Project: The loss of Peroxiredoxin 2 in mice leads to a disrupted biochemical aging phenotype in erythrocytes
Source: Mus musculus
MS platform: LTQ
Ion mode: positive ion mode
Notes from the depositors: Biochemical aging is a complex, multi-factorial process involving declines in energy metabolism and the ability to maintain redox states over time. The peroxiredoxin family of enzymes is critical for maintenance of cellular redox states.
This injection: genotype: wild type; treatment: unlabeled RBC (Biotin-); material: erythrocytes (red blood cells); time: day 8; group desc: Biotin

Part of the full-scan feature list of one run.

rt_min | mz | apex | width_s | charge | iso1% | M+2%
5.12 | 416.0 | 1.7e5 | 2 | - | - | -
5.12 | 165.0 | 9.5e4 | 21 | - | - | -
5.14 | 262.0 | 3.4e6 | 2 | 1 | 16 | 2
5.14 | 245.1 | 1.4e6 | 2 | - | - | -
5.14 | 267.2 | 1.0e6 | 2 | 1 | 17 | -
5.14 | 261.4 | 4.4e5 | 3 | - | - | -
5.14 | 660.9 | 1.6e5 | 1 | - | - | -
5.14 | 826.5 | 1.9e5 | 2 | 1 | 49 | -
5.14 | 805.3 | 1.2e5 | 3 | - | - | -
5.14 | 810.5 | 1.2e5 | 2 | - | - | -
5.15 | 362.1 | 1.4e5 | 2 | 1 | 32 | -
5.15 | 387.1 | 9.7e4 | 2 | - | - | -
5.16 | 428.3 | 7.2e5 | 2 | 1 | 20 | 8
5.16 | 700.6 | 1.4e5 | 2 | - | - | -
5.16 | 542.1 | 1.0e5 | 2 | - | - | -
5.16 | 246.0 | 7.6e6 | 2 | 1 | 15 | 2
5.16 | 277.9 | 4.6e6 | 2 | 1 | 18 | 3
5.16 | 229.1 | 2.4e6 | 2 | 1 | 18 | 3
5.16 | 283.2 | 1.8e6 | 2 | 1 | 18 | 2
5.16 | 277.2 | 1.5e6 | 2 | - | - | -
5.16 | 762.3 | 7.5e5 | 2 | 1 | 33 | 25
5.16 | 228.4 | 7.3e5 | 2 | - | - | -
5.16 | 251.2 | 5.1e5 | 2 | 1 | 16 | -
5.16 | 419.1 | 3.7e5 | 5 | - | - | -
5.16 | 537.4 | 1.8e5 | 1 | 1 | 40 | 18
5.16 | 260.1 | 1.3e5 | 2 | - | - | -
5.16 | 536.5 | 9.6e4 | 2 | - | - | -
5.16 | 292.1 | 9.5e4 | 2 | - | - | -
5.17 | 794.2 | 1.6e5 | 2 | 1 | 36 | -
5.17 | 510.5 | 1.3e5 | 3 | - | - | -
5.18 | 732.3 | 2.4e5 | 2 | 1 | 58 | -
5.18 | 354.2 | 1.5e7 | 2 | 1 | 15 | 2
5.18 | 359.3 | 6.3e6 | 2 | 1 | 20 | 3
5.18 | 336.9 | 9.8e5 | 2 | 1 | 17 | -
5.19 | 389.3 | 2.1e5 | 2 | 1 | 37 | -
5.19 | 336.2 | 1.1e5 | 5 | - | - | -
5.19 | 765.3 | 1.0e5 | 5 | - | - | -
5.20 | 778.2 | 3.5e5 | 3 | 1 | 75 | 11
5.20 | 384.2 | 2.2e5 | 3 | - | - | -
5.20 | 376.3 | 1.7e5 | 2 | - | - | -
5.20 | 812.2 | 1.3e5 | 9 | - | - | -
5.20 | 324.3 | 2.3e7 | 2 | 1 | 22 | 3
5.20 | 323.6 | 3.6e6 | 2 | - | - | -
5.20 | 647.1 | 2.6e6 | 1 | 1 | 50 | 8
5.20 | 346.3 | 2.1e6 | 2 | 1 | 24 | 4
5.20 | 746.3 | 1.8e6 | 2 | 1 | 42 | 17
5.20 | 669.3 | 1.3e6 | 1 | 1 | 59 | 14
5.20 | 646.1 | 8.8e5 | 1 | - | - | -
5.20 | 322.4 | 2.7e5 | 2 | - | - | -
5.20 | 377.2 | 2.7e5 | 2 | - | - | -
5.20 | 383.0 | 2.6e5 | 2 | - | - | -
5.20 | 375.2 | 2.5e5 | 3 | - | - | -
5.20 | 340.9 | 2.5e5 | 2 | 1 | 23 | -
5.20 | 345.3 | 1.9e5 | 2 | - | - | -
5.20 | 991.9 | 1.1e5 | 2 | - | - | -
5.21 | 739.8 | 1.3e5 | 2 | 1 | 56 | -
5.21 | 394.4 | 1.4e5 | 6 | - | - | -
5.22 | 276.0 | 1.4e5 | 2 | - | - | -
5.23 | 760.3 | 2.0e5 | 2 | - | - | -
5.24 | 660.3 | 1.0e5 | 2 | 1 | 43 | 19
5.24 | 260.0 | 4.7e5 | 2 | 1 | 16 | 11
5.24 | 243.2 | 1.8e5 | 2 | - | - | -
5.24 | 297.2 | 1.8e5 | 2 | 1 | 31 | -
5.24 | 367.3 | 1.4e5 | 2 | - | - | -
5.24 | 362.1 | 1.1e5 | 2 | - | - | -
5.24 | 546.3 | 1.0e5 | 2 | 1 | 41 | -
5.25 | 774.3 | 2.6e5 | 2 | - | - | -
5.25 | 365.2 | 9.6e4 | 2 | - | - | -
5.27 | 435.3 | 2.6e5 | 1 | - | - | -
5.27 | 329.9 | 7.5e5 | 2 | 1 | 18 | -
5.27 | 322.3 | 2.1e5 | 2 | - | - | -
5.27 | 445.4 | 1.5e5 | 6 | - | - | -
5.27 | 372.0 | 1.4e5 | 2 | 1 | 36 | -
5.27 | 752.7 | 1.1e5 | 2 | - | - | -
5.27 | 481.9 | 9.9e4 | 4 | 1 | 49 | -
5.28 | 423.1 | 3.5e5 | 5 | 1 | 39 | -
5.28 | 329.1 | 2.1e5 | 2 | - | - | -
5.28 | 313.0 | 2.0e5 | 2 | 1 | 24 | -
5.28 | 335.2 | 1.8e5 | 2 | - | - | -
5.28 | 747.5 | 9.6e4 | 3 | - | - | -
5.29 | 862.9 | 2.9e5 | 3 | 1 | 57 | 24
5.29 | 290.0 | 1.7e5 | 2 | - | - | -
5.29 | 411.2 | 1.3e5 | 8 | - | - | -
5.29 | 835.2 | 1.1e5 | 3 | - | - | -
5.29 | 856.6 | 1.1e5 | 4 | - | - | -
5.29 | 279.1 | 8.5e5 | 1 | 1 | 17 | -
5.29 | 859.0 | 5.1e5 | 3 | 1 | 59 | 22
5.29 | 441.3 | 3.7e5 | 5 | 1 | 30 | -
5.29 | 301.2 | 2.1e5 | 2 | - | - | -
5.29 | 338.0 | 1.7e5 | 2 | - | - | -
5.29 | 718.9 | 1.6e5 | 2 | - | - | -
5.29 | 857.5 | 1.6e5 | 3 | - | - | -
5.29 | 719.9 | 1.2e5 | 1 | - | - | -
5.29 | 439.9 | 1.0e5 | 5 | - | - | -
5.30 | 435.8 | 5.0e5 | 2 | - | - | -
5.30 | 858.4 | 1.9e5 | 3 | - | - | -
5.30 | 852.9 | 1.7e5 | 4 | - | - | -
5.30 | 418.5 | 1.6e5 | 9 | - | - | -
5.30 | 439.3 | 1.5e5 | 5 | - | - | -
5.30 | 834.4 | 1.0e5 | 3 | - | - | -
5.31 | 419.1 | 1.2e6 | 4 | 1 | 26 | 14
5.31 | 853.5 | 2.4e5 | 4 | 1 | 44 | -
5.31 | 311.3 | 2.1e5 | 2 | 1 | 28 | -
5.31 | 434.3 | 1.2e5 | 6 | - | - | -
5.31 | 274.1 | 6.7e5 | 2 | 1 | 24 | -
5.31 | 477.9 | 2.6e5 | 5 | 1 | 31 | -
5.31 | 853.8 | 2.5e5 | 3 | - | - | -
5.31 | 399.2 | 2.4e5 | 2 | - | - | -
5.31 | 257.2 | 2.3e5 | 2 | - | - | -
5.31 | 305.9 | 1.9e5 | 2 | - | - | -
5.31 | 834.8 | 1.4e5 | 4 | 1 | 77 | -
5.31 | 273.3 | 1.4e5 | 3 | - | - | -
5.31 | 386.2 | 1.3e5 | 2 | 1 | 41 | -
5.31 | 728.7 | 1.2e5 | 3 | 1 | 56 | -
5.32 | 200.3 | 1.1e5 | 2 | - | - | -
5.35 | 198.9 | 1.6e5 | 23 | - | - | -
5.35 | 376.1 | 1.4e5 | 5 | - | - | -
5.35 | 399.5 | 1.1e5 | 2 | - | - | -
5.35 | 292.1 | 1.1e5 | 2 | - | - | -
5.35 | 381.3 | 1.0e5 | 4 | - | - | -
5.35 | 400.1 | 4.5e5 | 2 | - | - | -
5.35 | 290.1 | 2.3e5 | 2 | 1 | 23 | -
5.35 | 405.3 | 2.0e5 | 2 | 1 | 28 | 26
5.35 | 810.6 | 1.1e5 | 5 | - | - | -
5.35 | 756.4 | 9.6e4 | 2 | 1 | 33 | -
5.36 | 396.1 | 9.2e5 | 3 | 1 | 22 | -
5.36 | 401.3 | 3.5e5 | 3 | 1 | 22 | 13
5.37 | 344.1 | 1.5e5 | 2 | 1 | 35 | -
5.37 | 811.4 | 1.4e5 | 6 | - | - | -
5.37 | 792.3 | 1.3e5 | 7 | 1 | 50 | -
5.37 | 412.2 | 1.0e5 | 3 | - | - | -
5.37 | 750.3 | 1.0e5 | 7 | - | - | -
5.37 | 826.6 | 9.9e4 | 3 | - | - | -
5.37 | 810.2 | 9.7e4 | 3 | - | - | -
5.37 | 550.7 | 1.7e5 | 1 | - | - | -
5.37 | 380.1 | 1.7e5 | 2 | - | - | -
5.37 | 551.7 | 1.3e5 | 1 | - | - | -
5.37 | 288.1 | 1.2e5 | 2 | - | - | -
5.37 | 302.1 | 1.1e5 | 2 | - | - | -
5.37 | 411.2 | 1.1e5 | 3 | - | - | -
5.37 | 303.3 | 9.8e4 | 2 | - | - | -
5.38 | 520.1 | 4.9e5 | 2 | 1 | 42 | 14
5.38 | 304.1 | 2.6e5 | 2 | 1 | 22 | -
5.39 | 814.4 | 1.0e5 | 4 | - | - | -
5.40 | 214.3 | 2.7e5 | 2 | 1 | 19 | -
5.40 | 198.1 | 1.7e5 | 14 | - | - | -
5.40 | 348.0 | 1.2e5 | 2 | 1 | 31 | -
5.40 | 101.2 | 1.1e5 | 23 | - | - | -
5.41 | 352.0 | 2.3e5 | 2 | - | - | -
5.41 | 768.4 | 1.8e5 | 8 | 1 | 64 | -
5.41 | 472.1 | 7.5e5 | 2 | 1 | 26 | 5
5.41 | 477.4 | 2.8e5 | 2 | - | - | -
5.42 | 400.2 | 1.2e5 | 3 | - | - | -
5.43 | 527.2 | 4.2e5 | 1 | - | - | -
5.43 | 548.3 | 2.4e5 | 2 | 1 | 31 | -
5.43 | 782.5 | 1.2e5 | 5 | 1 | 69 | -
5.43 | 453.5 | 1.2e5 | 3 | - | - | -
5.43 | 526.2 | 7.0e5 | 3 | - | - | -
5.43 | 470.2 | 3.1e5 | 2 | 1 | 35 | -
5.43 | 544.2 | 2.8e5 | 2 | 1 | 30 | -
5.43 | 805.5 | 1.2e5 | 3 | - | - | -
5.43 | 475.4 | 1.1e5 | 2 | - | - | -
5.44 | 502.1 | 3.1e6 | 2 | 1 | 26 | 6
5.44 | 524.3 | 5.3e5 | 2 | 1 | 39 | -
5.44 | 811.0 | 2.7e5 | 3 | - | - | -
5.44 | 812.2 | 2.4e5 | 5 | - | - | -
5.44 | 826.7 | 1.8e5 | 2 | 1 | 36 | -
5.44 | 411.3 | 1.8e5 | 8 | 1 | 40 | -
5.44 | 804.6 | 1.4e5 | 5 | - | - | -
5.44 | 410.3 | 1.3e5 | 3 | - | - | -
5.44 | 130.2 | 1.2e5 | 25 | - | - | -
5.44 | 806.5 | 1.1e5 | 2 | 1 | 38 | -
5.44 | 824.3 | 9.9e4 | 2 | - | - | -
5.44 | 444.2 | 9.7e4 | 4 | - | - | -
5.45 | 542.3 | 1.4e5 | 2 | 1 | 53 | -
5.45 | 521.3 | 1.3e5 | 2 | - | - | -
5.45 | 450.1 | 1.1e5 | 12 | - | - | -
5.45 | 478.0 | 2.5e5 | 2 | - | - | -
5.46 | 426.1 | 3.5e5 | 3 | - | - | -
5.46 | 678.4 | 1.3e5 | 2 | 1 | 58 | -
5.46 | 811.4 | 1.3e5 | 2 | - | - | -
5.46 | 431.3 | 1.1e5 | 8 | 1 | 44 | -
5.46 | 414.2 | 7.2e5 | 2 | 1 | 32 | 8
5.46 | 528.2 | 2.7e5 | 2 | 1 | 36 | -
5.46 | 590.4 | 2.3e5 | 2 | 1 | 41 | 12
5.46 | 634.4 | 2.0e5 | 3 | 1 | 42 | -
5.46 | 530.2 | 1.6e5 | 1 | - | - | -
5.46 | 595.5 | 1.0e5 | 2 | 1 | 44 | -
5.47 | 458.2 | 6.6e5 | 2 | 1 | 25 | -
5.47 | 463.4 | 4.3e5 | 2 | 1 | 27 | -
5.47 | 546.3 | 2.7e5 | 2 | 1 | 40 | -
5.47 | 507.4 | 2.3e5 | 2 | 1 | 28 | 19
5.47 | 318.1 | 1.8e5 | 3 | 1 | 33 | -
5.47 | 551.5 | 1.6e5 | 1 | 1 | 44 | -
5.47 | 413.5 | 1.4e5 | 3 | - | - | -
5.47 | 382.2 | 1.3e5 | 2 | - | - | -
5.48 | 323.6 | 4.8e5 | 1 | - | - | -
5.48 | 828.6 | 2.1e5 | 1 | 1 | 57 | -
5.48 | 370.2 | 1.9e5 | 2 | 1 | 30 | -
5.48 | 830.7 | 1.2e5 | 1 | 1 | 50 | -
5.48 | 722.7 | 1.1e5 | 4 | - | - | -
5.48 | 365.2 | 1.1e5 | 3 | - | - | -
5.48 | 375.3 | 1.1e5 | 3 | - | - | -
5.48 | 307.0 | 1.4e6 | 2 | 1 | 23 | 5
5.48 | 470.1 | 5.8e5 | 1 | 1 | 40 | -
5.48 | 365.9 | 5.0e5 | 2 | - | - | -
5.48 | 329.2 | 4.1e5 | 2 | 1 | 33 | -
5.48 | 475.4 | 1.5e5 | 1 | - | - | -
5.50 | 505.3 | 9.6e4 | 3 | - | - | -
5.50 | 811.0 | 1.8e5 | 2 | - | - | -
5.50 | 805.0 | 1.4e5 | 2 | - | - | -
5.51 | 428.1 | 8.9e5 | 3 | 1 | 26 | 4
5.51 | 496.3 | 5.0e5 | 2 | 1 | 27 | -
5.51 | 454.1 | 3.1e5 | 2 | 1 | 28 | -
5.51 | 420.2 | 2.1e5 | 2 | - | - | -
5.51 | 518.4 | 1.9e5 | 2 | 1 | 35 | -
5.51 | 425.4 | 1.7e5 | 2 | - | - | -
5.51 | 361.5 | 1.7e5 | 3 | - | - | -
5.51 | 472.2 | 1.2e5 | 2 | - | - | -
5.52 | 102.2 | 5.0e5 | 25 | - | - | -
5.52 | 433.4 | 2.2e5 | 3 | 1 | 37 | -
5.53 | 427.5 | 2.0e5 | 2 | - | - | -
5.54 | 362.0 | 3.7e5 | 3 | 1 | 27 | 11
5.54 | 522.3 | 3.1e5 | 2 | 1 | 30 | -
5.54 | 367.3 | 1.5e5 | 3 | 1 | 37 | 27
5.54 | 345.1 | 1.2e5 | 3 | - | - | -
5.54 | 530.2 | 1.0e6 | 2 | 1 | 31 | 7
5.54 | 544.4 | 2.7e5 | 2 | 1 | 35 | -
5.54 | 552.3 | 2.2e5 | 2 | 1 | 31 | -
5.54 | 480.2 | 2.2e5 | 2 | 1 | 42 | 14
5.54 | 794.5 | 1.8e5 | 2 | 1 | 48 | -
5.54 | 332.1 | 1.6e5 | 2 | - | - | -
5.55 | 417.3 | 3.8e5 | 1 | - | - | -
5.55 | 811.1 | 2.9e5 | 1 | 1 | 78 | -
5.55 | 469.4 | 2.4e5 | 2 | 1 | 35 | 14
5.55 | 815.5 | 2.4e5 | 3 | - | - | -
5.55 | 816.5 | 2.4e5 | 2 | 1 | 45 | 30
5.55 | 680.1 | 2.3e5 | 3 | 1 | 67 | 18
5.55 | 837.6 | 2.3e5 | 1 | 1 | 65 | -
5.55 | 834.6 | 2.3e5 | 2 | 1 | 59 | -
5.55 | 663.4 | 1.5e5 | 3 | 1 | 54 | -
5.55 | 806.8 | 1.5e5 | 4 | 1 | 41 | -
5.55 | 768.5 | 1.5e5 | 1 | 1 | 46 | -
5.55 | 412.2 | 1.2e5 | 5 | - | - | -
5.55 | 832.3 | 1.1e5 | 3 | 1 | 83 | -
5.55 | 824.6 | 1.1e5 | 4 | - | - | -
5.55 | 826.7 | 1.1e5 | 3 | 1 | 78 | -
5.55 | 685.5 | 1.0e5 | 1 | 1 | 36 | -
5.55 | 496.4 | 1.1e6 | 2 | 1 | 27 | 7
5.55 | 518.3 | 8.7e5 | 2 | 1 | 28 | 7
5.55 | 356.2 | 2.0e5 | 3 | 1 | 36 | -
5.55 | 391.1 | 1.3e5 | 14 | - | - | -
5.55 | 243.2 | 1.2e5 | 2 | - | - | -
5.55 | 806.5 | 1.0e5 | 4 | 1 | 60 | -
5.56 | 464.2 | 4.7e5 | 3 | 1 | 33 | -
5.56 | 340.1 | 1.6e5 | 2 | - | - | -
5.57 | 336.2 | 1.1e5 | 2 | - | - | -
5.57 | 442.1 | 2.1e6 | 2 | 1 | 27 | 6
5.57 | 447.3 | 3.9e5 | 2 | 1 | 25 | -
5.57 | 425.2 | 1.4e5 | 2 | - | - | -
5.57 | 484.1 | 1.1e5 | 2 | 1 | 30 | -
5.58 | 522.4 | 1.6e5 | 2 | - | - | -
5.59 | 346.1 | 1.1e5 | 3 | - | - | -
5.61 | 756.5 | 4.5e5 | 9 | 1 | 45 | -
5.61 | 734.5 | 1.8e6 | 7 | 1 | 40 | 12
5.64 | 456.2 | 5.8e6 | 2 | 1 | 26 | 5
5.64 | 461.4 | 7.7e5 | 2 | 1 | 31 | 4
5.64 | 439.1 | 5.3e5 | 2 | 1 | 32 | -
5.64 | 703.4 | 1.7e5 | 4 | 1 | 52 | -
5.64 | 498.1 | 1.5e5 | 3 | 1 | 19 | 10
5.66 | 394.5 | 1.7e5 | 2 | - | - | -
5.66 | 752.4 | 1.0e5 | 3 | 1 | 52 | -
5.70 | 563.3 | 3.0e5 | 2 | 1 | 41 | 12
5.70 | 811.0 | 1.9e5 | 4 | 1 | 50 | -
5.70 | 417.4 | 1.5e5 | 4 | - | - | -
5.71 | 470.1 | 2.4e6 | 2 | 1 | 26 | 4
5.71 | 475.4 | 3.7e5 | 2 | 1 | 33 | 17
5.71 | 411.7 | 1.3e5 | 8 | - | - | -
5.71 | 781.7 | 1.2e5 | 4 | - | - | -
5.73 | 782.5 | 7.4e5 | 8 | - | - | -
5.73 | 784.5 | 1.2e5 | 9 | - | - | -
5.74 | 760.5 | 1.3e6 | 7 | - | - | -
5.74 | 790.3 | 1.7e5 | 4 | 1 | 46 | -
5.74 | 810.6 | 1.3e5 | 4 | - | - | -
5.74 | 548.1 | 3.3e5 | 2 | 1 | 40 | -
5.75 | 794.3 | 1.6e5 | 6 | 1 | 66 | -
5.76 | 761.5 | 6.1e5 | 8 | 1 | 27 | -
5.77 | 839.7 | 1.1e5 | 2 | 1 | 33 | -
5.78 | 440.1 | 1.7e5 | 2 | 1 | 38 | -
5.79 | 370.1 | 1.7e5 | 2 | 1 | 20 | -
5.80 | 718.3 | 2.3e5 | 5 | 1 | 43 | 14
5.80 | 484.1 | 1.5e6 | 3 | 1 | 29 | 6
5.80 | 783.5 | 3.5e5 | 4 | - | - | -
5.80 | 489.4 | 2.0e5 | 2 | 1 | 44 | 10
5.81 | 804.5 | 1.2e5 | 5 | 1 | 78 | -
5.82 | 740.3 | 2.2e5 | 4 | 1 | 45 | 14
5.84 | 370.0 | 2.5e5 | 2 | 1 | 26 | -
5.87 | 832.5 | 6.3e5 | 3 | 1 | 56 | 17
5.87 | 810.5 | 9.3e5 | 5 | 1 | 56 | 18
5.87 | 809.8 | 2.9e5 | 3 | - | - | -
5.88 | 831.9 | 1.2e5 | 3 | - | - | -
5.89 | 160.9 | 1.2e5 | 15 | - | - | -
5.89 | 808.5 | 1.3e5 | 6 | - | - | -
5.89 | 180.9 | 1.3e5 | 12 | - | - | -
5.89 | 826.7 | 1.1e5 | 2 | - | - | -
5.90 | 803.0 | 7.9e5 | 3 | 1 | 47 | 14
5.90 | 498.1 | 2.1e5 | 3 | 1 | 32 | 10
5.90 | 449.4 | 1.2e5 | 3 | - | - | -
5.90 | 801.6 | 1.1e5 | 3 | - | - | -
5.91 | 391.0 | 2.8e6 | 2 | 1 | 24 | 5
5.91 | 450.0 | 6.6e5 | 2 | 1 | 26 | 6
5.91 | 413.3 | 4.7e5 | 2 | 1 | 24 | 9
5.91 | 407.7 | 3.6e5 | 3 | 1 | 24 | 12
5.91 | 768.3 | 3.0e5 | 6 | 1 | 42 | 15
5.91 | 797.3 | 9.4e5 | 2 | 1 | 62 | 23
5.91 | 407.3 | 2.8e5 | 2 | 1 | 30 | -
5.92 | 388.0 | 1.7e5 | 2 | 1 | 22 | -
5.92 | 744.3 | 1.5e5 | 9 | 1 | 47 | 10
5.93 | 766.3 | 4.2e5 | 4 | 1 | 42 | -
5.95 | 781.5 | 1.4e5 | 4 | - | - | -
5.95 | 411.1 | 1.0e5 | 2 | - | - | -
5.96 | 758.5 | 1.4e6 | 6 | - | - | -
5.97 | 780.5 | 3.0e5 | 4 | - | - | -
5.99 | 426.2 | 1.1e5 | 2 | - | - | -
6.00 | 411.5 | 2.9e6 | 4 | - | - | -
6.00 | 417.4 | 9.4e5 | 5 | - | - | -
6.00 | 759.5 | 6.3e5 | 6 | 1 | 39 | -
6.00 | 825.6 | 2.6e5 | 4 | - | - | -
6.00 | 761.8 | 2.4e5 | 2 | - | - | -
6.00 | 716.3 | 1.2e5 | 2 | - | - | -
6.00 | 811.0 | 8.6e6 | 3 | 1 | 47 | -
6.00 | 802.5 | 7.4e5 | 2 | - | - | -
6.00 | 495.6 | 1.5e5 | 3 | - | - | -
6.00 | 701.5 | 1.1e5 | 2 | 1 | 64 | -
6.00 | 623.2 | 1.1e5 | 2 | 1 | 31 | -
6.01 | 805.2 | 4.6e7 | 3 | - | - | -
6.01 | 395.1 | 3.5e7 | 3 | 1 | 23 | 4
6.01 | 806.9 | 1.2e7 | 3 | - | - | -
6.01 | 410.6 | 1.1e6 | 3 | - | - | -
6.01 | 809.5 | 4.5e5 | 4 | - | - | -
6.01 | 794.4 | 2.7e5 | 2 | 1 | 57 | 10
6.01 | 798.6 | 1.2e5 | 3 | 1 | 50 | -
6.01 | 810.2 | 2.3e6 | 2 | - | - | -
6.01 | 453.9 | 1.1e6 | 4 | 1 | 30 | 5
6.01 | 762.5 | 1.1e6 | 3 | 1 | 55 | 17
6.01 | 808.8 | 5.3e5 | 2 | - | - | -
6.01 | 826.5 | 4.9e5 | 3 | 1 | 58 | 25
6.01 | 748.5 | 1.1e5 | 3 | - | - | -
6.01 | 749.4 | 9.5e4 | 2 | - | - | -
6.02 | 787.5 | 8.8e5 | 8 | 1 | 41 | -
6.02 | 409.9 | 8.7e5 | 2 | - | - | -
6.02 | 412.8 | 4.5e5 | 3 | 1 | 15 | -
6.02 | 784.5 | 3.8e5 | 4 | - | - | -
6.02 | 785.8 | 3.2e5 | 6 | - | - | -
6.02 | 826.3 | 2.3e5 | 5 | - | - | -
6.02 | 801.2 | 2.2e5 | 3 | - | - | -
6.03 | 418.4 | 2.7e5 | 4 | - | - | -
6.03 | 801.9 | 2.4e5 | 2 | - | - | -
6.03 | 416.6 | 1.0e5 | 2 | - | - | -
6.04 | 453.3 | 1.9e5 | 4 | - | - | -
6.05 | 160.9 | 1.7e5 | 7 | 1 | 7 | -
6.06 | 786.5 | 1.3e6 | 8 | - | - | -
6.08 | 826.4 | 2.2e5 | 2 | - | - | -
6.08 | 825.2 | 1.3e5 | 2 | - | - | -
6.08 | 824.2 | 9.6e4 | 2 | - | - | -
6.09 | 742.3 | 1.1e5 | 5 | 1 | 53 | -
6.10 | 194.7 | 1.3e5 | 3 | - | - | -
6.10 | 819.2 | 9.7e4 | 4 | - | - | -
6.10 | 408.4 | 9.4e4 | 2 | - | - | -
6.11 | 204.7 | 4.2e5 | 11 | - | - | -
6.11 | 409.1 | 3.8e5 | 2 | 1 | 43 | -
6.11 | 176.1 | 1.2e5 | 14 | - | - | -
6.12 | 172.9 | 8.2e5 | 14 | - | - | -
6.12 | 174.9 | 4.7e5 | 14 | - | - | -
6.12 | 206.7 | 2.9e5 | 7 | - | - | -
6.13 | 177.0 | 3.2e5 | 14 | - | - | -
6.14 | 417.3 | 3.0e5 | 3 | - | - | -
6.14 | 826.6 | 2.8e5 | 3 | 1 | 47 | -
6.14 | 359.3 | 2.7e5 | 14 | 1 | 22 | 12
6.14 | 812.2 | 2.7e5 | 2 | - | - | -
6.14 | 431.3 | 1.0e5 | 6 | - | - | -
6.15 | 411.2 | 3.3e5 | 2 | - | - | -
6.15 | 805.7 | 2.7e5 | 4 | 1 | 73 | 26
6.15 | 200.9 | 1.6e5 | 17 | - | - | -
6.15 | 204.1 | 1.3e5 | 5 | - | - | -
6.16 | 805.4 | 3.3e5 | 4 | 1 | 61 | 22
6.16 | 810.9 | 3.1e5 | 4 | - | - | -
6.17 | 208.7 | 2.4e5 | 11 | - | - | -
6.17 | 483.9 | 2.0e5 | 2 | 1 | 22 | -
6.17 | 789.5 | 1.4e5 | 6 | 1 | 29 | -
6.17 | 180.7 | 1.4e6 | 8 | - | - | -
6.17 | 148.9 | 6.9e5 | 9 | - | - | -
6.17 | 804.8 | 2.1e5 | 4 | - | - | -
6.18 | 302.2 | 9.4e4 | 4 | - | - | -
6.19 | 194.8 | 5.1e5 | 8 | - | - | -
6.19 | 180.1 | 3.5e5 | 9 | - | - | -
6.20 | 411.1 | 2.5e5 | 6 | - | - | -
6.20 | 434.5 | 9.6e4 | 4 | - | - | -
6.21 | 206.0 | 1.0e5 | 4 | - | - | -
6.22 | 784.5 | 1.3e5 | 4 | - | - | -
